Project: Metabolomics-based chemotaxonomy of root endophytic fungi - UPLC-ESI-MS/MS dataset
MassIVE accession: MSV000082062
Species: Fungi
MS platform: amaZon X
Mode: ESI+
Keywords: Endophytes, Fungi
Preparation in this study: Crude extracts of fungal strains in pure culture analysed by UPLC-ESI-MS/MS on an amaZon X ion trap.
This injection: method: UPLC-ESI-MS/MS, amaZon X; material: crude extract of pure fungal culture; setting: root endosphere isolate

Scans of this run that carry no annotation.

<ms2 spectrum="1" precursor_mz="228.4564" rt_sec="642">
<mz_values>109.1156 116.1545 120.9571 123.1469 130.8655 156.0660 156.9373 163.2095 170.0874 172.0988 180.1469 183.1775 185.0161 185.9751 188.7741 197.8655 202.1158 209.1314 219.1156</mz_values>
<intensity_values>13.1 13.0 9.7 23.0 16.9 31.3 34.3 20.4 100.0 11.3 14.7 10.4 10.8 9.5 21.2 13.9 11.9 22.8 20.4</intensity_values>
</ms2>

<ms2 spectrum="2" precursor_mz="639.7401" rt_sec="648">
<mz_values>287.0796 301.0810 315.1418 375.1489 376.1061 391.2342 419.2176 459.2639 507.2517 513.2532 514.1219 539.7556 553.2087 554.2458 578.2240 593.2232 594.0763 610.8720 611.2800 619.5084 620.1422 621.1620 621.4357 622.1480 622.3655 622.5630 623.1810 638.2344</mz_values>
<intensity_values>22.2 53.4 22.2 45.0 17.8 29.8 18.6 23.6 14.5 73.8 30.3 20.2 100.0 32.6 17.6 17.2 23.5 15.4 14.0 17.1 21.6 32.0 20.9 33.2 23.7 14.7 33.4 14.8</intensity_values>
</ms2>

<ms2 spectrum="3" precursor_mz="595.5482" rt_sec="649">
<mz_values>199.0105 243.0992 271.1388 287.0815 315.1656 331.1266 347.1938 375.1238 407.1299 415.2175 449.1009 469.1622 470.1984 509.1671 510.1901 511.2634 520.4126 524.3496 549.1068 553.2684 559.2781 564.8416 571.0486 576.4628 577.2838 578.1920 579.2618 586.8152</mz_values>
<intensity_values>9.0 16.3 11.3 17.6 25.7 53.4 28.5 23.1 11.5 8.5 8.9 100.0 32.9 53.4 32.2 19.0 10.5 9.5 10.1 16.6 11.6 9.9 13.1 16.5 28.0 23.1 20.5 8.4</intensity_values>
</ms2>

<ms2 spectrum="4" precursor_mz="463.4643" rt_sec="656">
<mz_values>155.1461 177.1102 199.0476 240.0685 256.1319 283.0883 295.1158 305.1272 306.0127 307.3098 308.3246 337.1335 338.0992 365.0699 377.1031 384.1948 393.0951 404.1189 405.0585 427.2494 437.1607 441.2236 443.4409 444.3712 444.7315 445.3207 455.1472 461.3625</mz_values>
<intensity_values>6.4 7.1 6.5 22.6 10.2 12.8 9.0 6.5 6.7 100.0 27.3 49.5 6.9 10.5 8.6 13.0 7.4 12.0 6.3 8.9 7.3 6.1 7.8 6.9 10.8 23.2 6.1 7.7</intensity_values>
</ms2>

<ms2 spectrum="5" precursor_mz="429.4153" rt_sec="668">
<mz_values>144.9591 161.0842 173.0101 187.1469 189.1660 191.0526 192.0529 203.1889 205.1376 206.0345 217.2328 231.1435 243.2061 261.0493 303.0789 311.3023 312.3422 340.1230 367.2846 381.9460 384.1466 384.9280 391.2163 409.2320 410.2528 411.2545 420.2867 420.7736</mz_values>
<intensity_values>4.8 5.2 7.0 5.1 5.4 9.9 5.0 4.2 5.9 7.8 4.9 7.3 7.4 5.5 4.3 39.1 13.1 4.3 11.6 7.4 5.6 5.7 5.2 100.0 77.8 20.8 6.8 4.7</intensity_values>
</ms2>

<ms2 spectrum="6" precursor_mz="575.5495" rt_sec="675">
<mz_values>394.2636 455.3010 456.3231 457.2907 495.2905 496.2767</mz_values>
<intensity_values>3.3 100.0 21.6 7.5 28.2 5.7</intensity_values>
</ms2>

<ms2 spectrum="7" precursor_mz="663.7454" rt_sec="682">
<mz_values>543.3490 544.3605 545.3602 583.3348 584.3044 607.2777</mz_values>
<intensity_values>100.0 44.9 9.5 6.0 4.8 6.3</intensity_values>
</ms2>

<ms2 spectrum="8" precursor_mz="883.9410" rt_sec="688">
<mz_values>883.5746 883.8481</mz_values>
<intensity_values>100.0 9.9</intensity_values>
</ms2>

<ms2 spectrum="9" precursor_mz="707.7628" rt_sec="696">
<mz_values>489.3180</mz_values>
<intensity_values>100.0</intensity_values>
</ms2>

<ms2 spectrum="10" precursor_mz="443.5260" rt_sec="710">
<mz_values>175.1470 209.1452 217.0805 220.9595 261.0500 303.2717 317.2098 336.1470 349.0209 367.2422 385.0791 386.4020 387.3976 389.2395 399.3075 400.2406 401.3652 406.0176 424.3627 425.1741 433.3030 440.9109</mz_values>
<intensity_values>30.9 19.0 6.9 45.0 4.6 53.9 60.6 30.8 18.4 31.0 8.9 100.0 35.9 9.6 50.1 63.8 23.9 6.2 7.9 6.1 19.2 4.4</intensity_values>
</ms2>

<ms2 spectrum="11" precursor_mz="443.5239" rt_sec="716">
<mz_values>186.0734 191.1260 224.2094 226.2404 297.1516 299.0612 315.2481 316.1248 330.6780 335.2169 338.1259 358.3036 379.2093 381.2498 396.2357 398.3207 405.1302 409.1367 412.1159 413.1239 417.1778 418.8943 423.2703 424.3126 425.2702 426.2071 441.2006 441.8899</mz_values>
<intensity_values>11.0 18.8 10.8 14.9 15.8 10.6 24.2 10.4 10.6 12.2 17.8 11.2 17.0 12.8 19.3 18.0 13.4 11.9 11.9 15.2 10.8 14.7 100.0 29.4 55.8 12.4 17.2 15.3</intensity_values>
</ms2>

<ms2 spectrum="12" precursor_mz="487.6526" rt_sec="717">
<mz_values>253.8040 301.1017 305.2097 315.1003 355.1722 383.2721 387.1042 406.4955 407.2640 427.2345 441.1931 443.3533 445.4937 446.0705 447.1400 448.5219 455.2986 466.2553 467.1633 468.2241 469.2496 469.9280 470.2795 471.1794 471.5553 476.1184 476.6909 478.2378</mz_values>
<intensity_values>26.3 28.0 78.6 33.3 32.6 28.6 57.3 28.3 50.7 63.0 32.0 67.2 30.0 34.3 34.5 31.8 27.0 100.0 27.3 87.0 84.2 43.2 74.8 41.3 66.4 37.9 44.4 23.1</intensity_values>
</ms2>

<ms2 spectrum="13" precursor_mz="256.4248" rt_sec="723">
<mz_values>102.1077 111.0071 112.9648 116.1241 121.1649 123.1397 125.0112 130.0820 135.0349 144.1900 149.1289 153.1628 157.1490 158.1561 159.0844 163.1965 170.0106 185.0411 186.1514 199.0743 219.1810 231.8166 233.7664 237.2202 238.2042</mz_values>
<intensity_values>36.7 4.3 3.3 17.7 3.5 5.4 3.2 14.2 3.2 9.2 8.9 4.1 8.5 4.2 4.1 7.2 3.5 6.8 5.7 7.1 43.0 4.1 3.7 100.0 13.2</intensity_values>
</ms2>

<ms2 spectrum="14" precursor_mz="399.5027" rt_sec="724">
<mz_values>161.0128 167.0322 183.9908 188.1459 204.2093 217.1985 257.2222 271.0927 272.9553 295.2841 299.3228 303.3259 312.1943 313.2261 315.2307 327.6890 335.0688 340.7121 368.3030 373.3036 377.9597 379.1087 379.2979 380.3233 381.2375 381.8969 382.4315 397.3977</mz_values>
<intensity_values>16.7 12.8 12.7 12.8 20.8 17.8 15.3 12.8 31.9 23.9 14.2 12.3 15.5 13.8 27.9 22.6 16.7 13.9 19.2 13.7 13.2 17.5 19.9 42.4 21.3 12.0 100.0 16.4</intensity_values>
</ms2>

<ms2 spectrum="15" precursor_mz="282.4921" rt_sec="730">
<mz_values>109.1302 111.0862 125.0906 128.1220 135.1357 137.1070 143.1664 149.1313 151.1841 163.1958 165.1912 166.1851 167.2009 170.1104 177.1148 181.1352 184.1776 191.1561 195.1425 226.2082 247.2269 248.2162 265.2271 266.1646</mz_values>
<intensity_values>8.7 7.3 4.7 5.8 11.0 4.1 3.4 14.1 6.2 9.1 4.5 3.9 3.4 3.3 6.5 3.6 5.6 7.3 3.9 4.4 100.0 17.2 84.2 12.0</intensity_values>
</ms2>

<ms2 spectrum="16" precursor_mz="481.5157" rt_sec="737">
<mz_values>286.0727 313.2477 355.1696 356.1836 357.1953 405.1479 407.1569 409.1725 453.2573 462.2944 463.2057 465.1861</mz_values>
<intensity_values>4.5 3.1 100.0 25.1 3.1 3.1 8.7 8.2 3.6 6.9 13.5 8.5</intensity_values>
</ms2>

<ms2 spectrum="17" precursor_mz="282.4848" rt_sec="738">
<mz_values>107.1150 111.1193 114.1562 121.1367 125.1148 128.0898 135.1289 137.1719 149.1322 151.1560 153.1840 163.1425 165.1465 167.1971 177.1795 181.1143 184.1064 191.1305 198.1338 226.2599 247.2115 248.2026 264.2304 265.2196 266.2371</mz_values>
<intensity_values>3.0 6.4 4.2 5.6 6.6 3.5 13.0 5.8 14.7 3.3 3.1 8.3 4.7 4.5 9.4 3.1 3.3 8.3 4.3 5.3 100.0 9.3 3.5 90.3 5.9</intensity_values>
</ms2>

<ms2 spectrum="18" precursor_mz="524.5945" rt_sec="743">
<mz_values>239.1145 241.0510 313.2611 314.3176 331.1958 332.2825 358.1927 358.7600 359.2183 359.7153 360.2072 360.7359 361.2070 387.1729 479.1917</mz_values>
<intensity_values>3.0 3.2 90.5 15.7 8.5 5.4 12.6 4.0 100.0 50.9 43.4 21.7 9.3 4.4 10.3</intensity_values>
</ms2>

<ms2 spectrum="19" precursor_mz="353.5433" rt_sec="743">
<mz_values>153.1027 165.1470 177.0211 190.1470 198.1471 226.1491 235.8340 236.2740 245.3031 252.2091 254.8965 265.0225 269.0216 278.2095 301.1862 302.1778 311.9404 316.1780 318.3655 330.2850 330.7745 331.7719 332.0276 334.1508 335.1364 335.2662 336.1008 337.3227</mz_values>
<intensity_values>19.1 21.9 13.0 25.0 14.3 21.7 22.5 14.8 13.0 22.6 24.3 27.4 38.2 22.7 31.3 28.0 57.5 21.7 23.4 24.2 22.1 16.5 29.8 100.0 96.4 29.0 88.3 40.8</intensity_values>
</ms2>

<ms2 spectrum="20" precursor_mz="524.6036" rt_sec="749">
<mz_values>211.0764 227.0324 279.0274 282.2276 327.1526 336.1754 338.1470 347.6783 357.2085 379.2179 381.2769 397.2262 414.1486 431.1464 462.3467 463.3006 464.3024 465.2867 478.4162 479.2117 487.2832 493.1812 506.1870 507.1198 507.3311 508.5601 509.2422 514.2946</mz_values>
<intensity_values>43.0 30.2 52.6 47.1 100.0 25.0 26.5 26.8 38.4 34.2 38.2 26.6 41.6 34.8 64.6 64.6 94.1 68.5 38.6 75.5 31.5 28.1 52.2 54.9 49.1 30.9 83.8 34.0</intensity_values>
</ms2>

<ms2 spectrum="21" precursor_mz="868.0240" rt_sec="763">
<mz_values>867.5898 868.5097</mz_values>
<intensity_values>100.0 51.1</intensity_values>
</ms2>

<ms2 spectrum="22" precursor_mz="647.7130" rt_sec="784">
<mz_values>235.0252 240.1155 291.0125 329.0771 329.2802 331.0533 347.0196 348.1487 379.1163 385.2099 386.2310 403.2947 423.2026 441.2564 442.1671 458.7672 533.2094 535.3163 573.1427 591.2468 591.3847 592.3184 626.2444 626.9362 628.2735 628.4604 631.8186 645.9594</mz_values>
<intensity_values>17.2 6.4 6.4 8.2 9.5 8.9 12.9 10.5 5.1 27.5 9.2 7.8 5.8 100.0 24.0 8.9 5.3 18.9 5.1 23.2 9.2 25.3 5.2 10.2 14.5 6.3 7.1 5.7</intensity_values>
</ms2>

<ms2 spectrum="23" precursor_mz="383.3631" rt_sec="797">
<mz_values>162.9592 229.0731 242.9962 267.0220 295.0790 327.0674 336.0648 337.0861 339.1826 340.1131 340.7707 341.1251 342.1459 358.1847 359.0448 359.3741 360.0483 360.4440 360.7499 361.1171 361.7801 364.2214 365.2210 366.1533 368.6868 369.0656 369.6712 370.0974</mz_values>
<intensity_values>4.6 5.7 4.9 5.8 4.7 6.9 7.5 6.1 11.2 68.5 10.4 100.0 15.9 6.6 11.3 14.1 23.7 5.8 10.9 6.8 11.5 5.9 10.1 5.5 6.3 5.3 5.2 5.5</intensity_values>
</ms2>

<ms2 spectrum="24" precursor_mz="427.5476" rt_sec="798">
<mz_values>188.9813 229.1691 231.8065 255.8970 270.1100 279.1023 283.1618 293.1469 301.1611 306.1308 324.0742 339.1632 343.1656 363.1767 367.2953 371.2422 378.3344 380.2690 381.1088 381.3364 383.3506 387.0544 391.1535 407.2298 408.2343 409.1915 410.4118 411.3790</mz_values>
<intensity_values>9.7 6.5 7.3 6.9 7.8 7.6 9.2 12.1 8.6 7.2 15.6 9.9 14.8 6.6 6.6 7.0 7.0 15.5 9.4 7.6 10.9 8.7 13.7 33.2 22.2 100.0 13.5 13.2</intensity_values>
</ms2>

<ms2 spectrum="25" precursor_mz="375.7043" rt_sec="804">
<mz_values>157.1040 159.1337 195.0940 197.1505 207.1080 209.1136 211.1244 213.2179 221.1460 223.1431 224.1777 234.1416 235.1876 236.1803 237.1574 249.1583 250.1606 251.1636 252.1455 263.1433 277.1441 278.1337 291.1388 292.1725 293.2079 305.1782 306.1621 319.2020</mz_values>
<intensity_values>12.2 6.5 8.3 3.7 4.2 17.9 9.3 3.3 7.1 27.7 3.6 5.4 6.8 3.3 4.2 100.0 29.5 79.3 24.1 13.6 20.0 3.4 10.3 4.3 3.9 11.5 3.5 3.4</intensity_values>
</ms2>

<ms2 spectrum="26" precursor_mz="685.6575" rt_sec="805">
<mz_values>317.1915 319.2621 335.1654 341.2574 366.1745 375.2520 389.1933 391.1772 405.1838 504.2272 504.7556 505.2757 505.7884 506.1733 506.7724 507.2880 515.2762 573.3417 575.3154 587.3164 613.2089 647.2314 649.4040 665.2592 667.4094 668.4215 669.3494 683.3699</mz_values>
<intensity_values>26.2 19.1 37.2 27.9 16.5 23.5 26.5 52.1 51.8 45.3 39.8 37.5 23.6 31.3 27.0 30.3 33.0 24.4 18.5 23.1 19.1 17.7 19.4 19.1 44.9 19.2 44.8 100.0</intensity_values>
</ms2>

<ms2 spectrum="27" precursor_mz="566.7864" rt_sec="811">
<mz_values>341.3385 342.2897 359.1705 387.2046 387.7064 388.1946 388.7311 415.1963 489.2139 507.2123 508.2430</mz_values>
<intensity_values>61.7 12.5 5.0 100.0 48.4 59.9 18.8 6.2 3.3 7.6 4.7</intensity_values>
</ms2>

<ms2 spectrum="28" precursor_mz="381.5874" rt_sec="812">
<mz_values>121.0216 143.0836 199.0844 213.0920 214.9597 227.1769 229.0844 246.0849 255.2097 257.2109 265.1466 267.1729 271.2094 280.9540 296.2676 310.2918 314.3656 323.2182 336.1955 339.0567 341.7092 346.2096 357.8972 361.0533 361.9590 363.1009 363.3287 365.0124</mz_values>
<intensity_values>42.6 29.5 44.5 43.4 25.8 22.0 26.4 22.5 72.5 13.5 29.0 9.2 29.9 7.8 7.7 100.0 53.5 25.1 26.1 96.2 22.6 13.7 11.4 28.9 10.7 23.3 79.2 31.6</intensity_values>
</ms2>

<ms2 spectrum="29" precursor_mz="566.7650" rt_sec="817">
<mz_values>255.0788 327.1638 341.3397 342.2998 357.0808 359.2913 385.7764 386.2520 386.8803 387.2701 387.7625 388.2296 388.7428 389.2607 415.1497 489.2212 491.2228 507.2798 547.2647 548.5480 550.3578 551.3416</mz_values>
<intensity_values>3.4 3.7 69.6 18.4 3.2 5.4 6.0 4.2 4.4 100.0 37.5 53.6 25.5 9.3 7.4 3.7 4.4 9.0 3.7 3.4 5.2 29.0</intensity_values>
</ms2>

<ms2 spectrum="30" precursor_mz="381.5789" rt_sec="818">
<mz_values>147.0826 157.1972 215.0156 257.1155 259.1462 267.0564 268.3343 275.0534 282.2035 283.1781 290.2093 296.2148 333.3343 339.1784 349.9615 350.3997 354.0931 362.1335 363.3241 365.1158 369.0844</mz_values>
<intensity_values>34.9 58.7 29.4 33.8 61.3 40.7 45.0 33.1 47.2 49.3 42.9 78.0 31.8 88.5 44.3 33.2 36.5 41.1 100.0 87.7 39.3</intensity_values>
</ms2>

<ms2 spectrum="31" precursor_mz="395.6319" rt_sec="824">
<mz_values>185.1332 201.1246 215.1065 227.1289 241.1195 251.1485 252.1904 253.1346 265.1947 269.1986 270.2294 271.1760 279.1779 283.1530 293.1630 294.1862 297.2083 299.2231 307.2231 311.2116 312.2109 313.1802 321.2234 325.2088 335.2490 337.2151 377.2716 378.2924</mz_values>
<intensity_values>4.1 4.5 4.8 6.9 11.5 26.8 4.8 8.9 6.1 37.3 7.9 9.5 5.3 10.3 31.0 8.7 6.8 6.5 17.0 98.8 22.8 4.0 4.2 17.4 6.5 5.2 100.0 29.2</intensity_values>
</ms2>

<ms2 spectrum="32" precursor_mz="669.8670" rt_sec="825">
<mz_values>317.1949 318.1959 319.1889 341.1470 373.2075 374.2051 375.1862 391.2328 392.1887 393.2885 414.3344 456.2086 557.3459 559.2476 609.3744 633.4692 635.3241 651.3322 653.3579 662.3244 667.4792</mz_values>
<intensity_values>100.0 27.7 4.6 3.0 54.3 24.8 15.9 13.6 3.1 5.7 3.1 4.2 3.4 3.6 3.6 5.2 3.4 9.2 5.9 3.8 10.9</intensity_values>
</ms2>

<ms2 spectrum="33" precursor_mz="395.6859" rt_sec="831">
<mz_values>211.1521 213.1666 215.0363 229.2359 241.1190 251.1989 253.1744 257.2280 268.2324 269.1430 271.0924 283.2532 292.2285 293.2123 294.1750 295.1814 297.1816 307.2426 308.2629 311.1981 312.1731 313.1860 321.3143 325.1639 335.1967 373.4611 377.2560 378.2935</mz_values>
<intensity_values>7.7 8.1 5.0 6.2 4.4 30.0 7.2 4.5 6.3 49.5 9.7 10.2 4.3 25.4 16.6 5.1 6.2 17.5 7.8 100.0 21.8 7.1 6.3 19.2 5.1 4.9 93.1 28.4</intensity_values>
</ms2>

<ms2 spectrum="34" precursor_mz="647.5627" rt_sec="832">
<mz_values>235.0273 291.1040 329.1432 330.1885 334.1293 347.2267 348.1623 385.2229 386.1933 391.1916 403.2268 441.2806 442.2606 443.2500 475.2382 479.2274 535.3142 591.2969 592.3270 593.3170 613.2814 627.3293 628.3551 629.3595 630.2877 645.3890</mz_values>
<intensity_values>9.2 11.7 12.4 4.1 3.7 11.9 3.0 29.6 9.0 3.4 3.0 100.0 30.0 3.8 3.4 3.4 4.2 54.3 21.4 5.8 5.0 16.8 9.4 8.3 8.8 19.9</intensity_values>
</ms2>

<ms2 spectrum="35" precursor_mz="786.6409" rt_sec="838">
<mz_values>319.1442 444.7120 503.2071 528.3120 564.3156 611.4719 613.5844 614.3344 616.6801 625.3032 629.4077 673.9598 678.3687 683.4908 695.8828 717.3668 725.3463 728.4108 748.2729 766.1334 766.4995 767.5951 768.5681 783.7265 784.1829 784.6259 784.7861 785.0131</mz_values>
<intensity_values>24.4 28.2 22.8 44.5 38.7 34.1 29.0 29.4 25.1 22.2 23.7 40.6 35.4 37.5 28.3 38.6 22.6 36.9 22.8 26.6 27.2 54.7 40.1 41.0 100.0 44.7 28.5 23.1</intensity_values>
</ms2>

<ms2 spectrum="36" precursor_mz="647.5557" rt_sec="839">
<mz_values>235.0272 267.0533 273.0191 291.0528 329.1558 330.1684 334.1400 347.1072 385.2029 386.3277 441.2692 442.2200 443.3203 477.2956 479.2778 511.3491 513.3633 535.2272 591.3347 592.3292 593.2477 603.2836 627.4707 628.2737 628.4542 629.3618 630.3679 645.4488</mz_values>
<intensity_values>8.2 3.9 3.2 11.9 12.6 3.8 3.4 13.6 27.7 5.5 100.0 33.4 6.5 3.2 3.4 3.2 4.1 9.9 37.6 16.2 3.2 4.3 4.9 14.1 5.2 9.0 4.4 12.1</intensity_values>
</ms2>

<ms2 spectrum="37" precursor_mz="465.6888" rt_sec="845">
<mz_values>194.0216 209.2093 265.1845 266.1783 269.2719 283.0229 319.0842 336.2357 339.0962 339.3167 351.2306 352.1278 353.2313 354.2868 355.0622 355.9279 363.1537 366.8032 381.1156 389.9624 392.2765 394.3781 407.1680 435.2166 439.1156 444.3079 447.3017 455.0843</mz_values>
<intensity_values>3.7 4.3 6.5 8.4 4.1 5.2 3.8 4.3 5.7 4.1 37.8 5.0 100.0 9.1 14.0 4.5 6.1 4.1 4.7 7.9 3.3 4.2 3.7 5.8 7.3 3.4 8.6 4.3</intensity_values>
</ms2>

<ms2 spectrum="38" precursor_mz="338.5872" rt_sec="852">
<mz_values>107.1024 111.0919 121.1300 123.1610 135.1401 149.1372 153.1206 163.1627 167.1066 177.1350 191.1121 205.1799 207.2387 212.2453 219.2227 226.2827 233.2366 240.2285 254.2859 268.2822 282.2111 303.2849 304.2733 321.2630 322.2923</mz_values>
<intensity_values>3.7 5.5 4.1 7.1 5.0 13.2 3.9 7.0 4.2 6.3 8.0 7.0 5.3 7.1 5.1 3.5 4.2 6.5 7.1 3.3 5.7 87.2 11.1 100.0 19.9</intensity_values>
</ms2>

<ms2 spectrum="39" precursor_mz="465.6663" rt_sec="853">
<mz_values>226.1885 251.1581 265.2314 279.2958 280.2719 283.1438 311.1701 335.8655 337.1870 339.1395 351.2502 353.2590 354.2907 354.9817 368.2303 391.2985 397.2192 401.2932 405.1853 407.3162 408.3640 409.2260 443.8857 444.3274 446.2556 447.2353 449.2628 458.3031</mz_values>
<intensity_values>13.3 10.1 25.2 16.0 10.0 19.1 11.9 9.6 24.0 18.7 36.8 100.0 23.8 12.0 10.7 11.9 17.1 11.5 11.3 20.6 11.1 16.3 10.4 14.7 13.2 22.2 17.7 10.4</intensity_values>
</ms2>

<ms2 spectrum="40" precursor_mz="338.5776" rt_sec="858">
<mz_values>111.1158 114.1495 121.1128 123.1106 135.1535 142.1568 149.1695 151.1384 153.0960 163.1282 177.1848 184.1466 191.1566 198.1849 205.1311 212.1868 226.1781 240.1852 247.1675 251.1935 254.2508 268.2757 269.2065 282.3128 303.2864 304.2767 321.2668 322.2598</mz_values>
<intensity_values>3.6 3.3 6.9 5.4 6.6 3.3 11.2 4.6 4.5 6.6 6.1 3.8 6.7 3.4 7.4 5.2 3.7 5.4 5.2 3.5 6.8 5.4 3.5 5.5 93.7 20.1 100.0 20.5</intensity_values>
</ms2>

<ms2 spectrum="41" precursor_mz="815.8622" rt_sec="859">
<mz_values>391.3396 445.1779 447.2472 519.3553 534.2900 559.4174 563.3679 606.1779 632.3259 682.4609 699.3032 735.5327 762.7535 780.3656 792.9280 793.5005 796.4995 798.4095 804.2889 806.6646 808.2720 808.6064 809.5460 812.0405 812.3996 813.2021 813.6255 814.0872</mz_values>
<intensity_values>18.0 19.4 23.6 34.3 19.9 18.5 16.8 19.6 17.3 21.1 17.6 17.4 18.2 30.3 18.3 22.5 22.7 32.5 21.3 20.1 19.2 22.5 20.8 25.1 31.3 32.1 95.2 100.0</intensity_values>
</ms2>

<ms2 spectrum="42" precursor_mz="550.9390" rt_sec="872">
<mz_values>258.2140 296.3452 298.3324 299.3484 311.2173 313.2339 343.1803 371.3043 393.0858 397.0549 405.2810 447.2516 461.3101 462.3440 465.2086 466.1281 479.2396 489.3732 491.3080 493.2013 494.4068 505.2245 507.4279 531.3787 532.3839 533.3270 534.3251 549.3726</mz_values>
<intensity_values>3.5 5.5 100.0 16.0 3.7 6.2 5.9 3.6 8.0 3.6 4.3 3.8 7.8 5.3 11.8 7.0 3.6 5.3 3.1 3.5 3.2 5.8 6.9 6.8 4.1 6.2 9.7 3.5</intensity_values>
</ms2>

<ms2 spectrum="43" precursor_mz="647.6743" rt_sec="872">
<mz_values>335.1967 391.2081 392.1795 419.1313 475.2939 513.2681 514.2435 600.4365 629.4659 645.4272</mz_values>
<intensity_values>6.3 7.3 3.5 3.6 5.1 10.9 3.8 6.4 5.6 100.0</intensity_values>
</ms2>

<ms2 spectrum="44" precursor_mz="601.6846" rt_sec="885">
<mz_values>234.9908 239.2728 261.1569 284.1937 342.3077 343.2574 344.3223 422.2407 455.1664 457.3343 483.3002 490.2508 491.2818 516.3297 540.4301 545.2455 546.3348 547.2682 547.4839 557.3457 561.2184 570.4285 581.6821 582.4907 583.5214 588.7416 589.5533 591.2721</mz_values>
<intensity_values>4.6 3.7 3.6 4.8 10.9 24.6 16.3 5.1 6.0 4.8 5.0 18.4 8.5 4.8 3.9 100.0 49.7 23.1 3.9 6.4 5.4 5.3 3.7 27.7 11.2 3.9 6.4 4.7</intensity_values>
</ms2>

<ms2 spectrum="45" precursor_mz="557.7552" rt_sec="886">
<mz_values>291.1826 313.2740 315.2073 320.1779 335.1035 362.2094 371.2393 372.1064 373.1779 381.2876 391.1115 408.3035 421.9949 431.1667 432.2958 439.3533 440.2849 443.4905 446.2717 452.2094 456.9424 479.2568 494.4870 497.3424 501.1720 513.3141 539.4608 540.3464</mz_values>
<intensity_values>5.9 4.9 4.6 5.9 6.4 4.5 6.8 6.3 4.1 5.5 4.9 6.0 5.7 5.9 5.1 100.0 22.4 4.5 5.8 4.3 4.3 13.6 9.4 6.7 4.5 7.4 5.3 7.7</intensity_values>
</ms2>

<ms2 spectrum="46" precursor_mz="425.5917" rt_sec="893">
<mz_values>170.9984 190.9906 212.1734 239.2024 244.1934 285.1802 288.9601 299.1708 301.0716 301.3682 303.1782 320.2408 337.0841 341.0218 341.2304 342.1157 346.0247 350.3343 363.0564 366.3031 382.1722 383.6627 394.3657 398.8343 407.2574 408.2533 408.4921 411.7093</mz_values>
<intensity_values>19.0 19.3 16.2 29.0 28.5 16.0 16.0 26.6 25.8 23.4 21.4 17.0 28.6 19.3 23.6 16.7 16.4 38.6 25.9 19.3 18.7 32.9 16.6 18.0 100.0 16.7 35.4 23.7</intensity_values>
</ms2>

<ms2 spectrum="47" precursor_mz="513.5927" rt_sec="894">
<mz_values>256.2996 258.1155 283.2907 285.3199 289.0998 326.9291 327.2033 329.1156 337.0233 354.2717 379.2627 384.3348 398.2789 401.2799 458.3560 467.4297 469.3110 471.1975 472.2529 472.6555 473.2422 484.9592 485.3716 490.9742 494.2293 496.3749 497.2911 505.3869</mz_values>
<intensity_values>47.8 20.0 46.9 17.6 33.3 18.0 35.9 17.2 14.9 13.0 20.1 22.8 28.1 67.8 27.9 17.0 51.6 100.0 23.6 14.2 16.3 16.2 15.4 17.0 25.2 29.6 17.6 13.6</intensity_values>
</ms2>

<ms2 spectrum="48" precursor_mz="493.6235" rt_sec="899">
<mz_values>254.1492 265.2852 311.0532 313.1790 339.0267 349.2413 353.1274 354.1154 364.1792 378.8676 379.2224 380.2412 381.3109 382.4029 408.2413 408.8655 434.2405 435.4908 447.2142 451.0627 470.7094 472.2494 473.3346 475.3522 476.3316 477.1436 479.9593 491.1532</mz_values>
<intensity_values>10.0 10.6 7.2 6.9 7.6 15.8 8.4 6.7 7.0 7.3 45.0 9.9 100.0 27.4 12.2 8.7 8.4 8.7 8.1 6.6 11.4 14.0 9.4 12.6 8.5 12.1 8.8 7.6</intensity_values>
</ms2>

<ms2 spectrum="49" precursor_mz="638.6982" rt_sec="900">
<mz_values>300.2745 375.2387 381.4164 382.3905 383.3363 387.2339 407.2554 439.3584 445.4223 453.2232 463.3045 467.1781 472.5530 496.8655 501.3924 553.2192 565.4922 577.7120 591.2815 600.6781 604.9908 609.3665 619.4931 620.7128 621.4557 621.6523 625.8032 631.2921</mz_values>
<intensity_values>32.2 48.6 28.9 100.0 69.2 28.1 31.1 32.9 44.0 59.3 30.8 28.1 38.9 29.6 36.2 34.9 27.0 29.1 28.5 43.8 26.4 28.6 29.2 29.5 46.9 48.7 42.5 36.3</intensity_values>
</ms2>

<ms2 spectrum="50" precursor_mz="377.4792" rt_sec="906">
<mz_values>155.0856 183.1316 185.2061 195.0981 197.1365 209.0952 213.1337 223.0867 225.1507 227.1883 237.1365 239.2452 251.1488 252.1766 253.1414 254.1874 269.2028 279.2657 283.2617 293.1805 294.1855 295.1627 297.2061 298.1766 307.2116 308.2454 309.2379 335.2293</mz_values>
<intensity_values>6.0 10.3 6.6 8.9 13.5 8.2 8.2 5.0 5.9 8.4 8.5 5.1 35.2 9.3 29.9 5.6 11.2 5.1 14.3 100.0 24.8 7.7 23.9 4.9 23.8 5.4 4.8 10.1</intensity_values>
</ms2>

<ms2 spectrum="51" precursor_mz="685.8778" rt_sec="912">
<mz_values>362.9172 405.0530 436.0530 453.3961 511.4281 526.7083 531.2405 549.2048 606.2704 670.3651</mz_values>
<intensity_values>4.1 80.0 69.1 13.6 100.0 15.5 56.5 11.6 26.8 39.3</intensity_values>
</ms2>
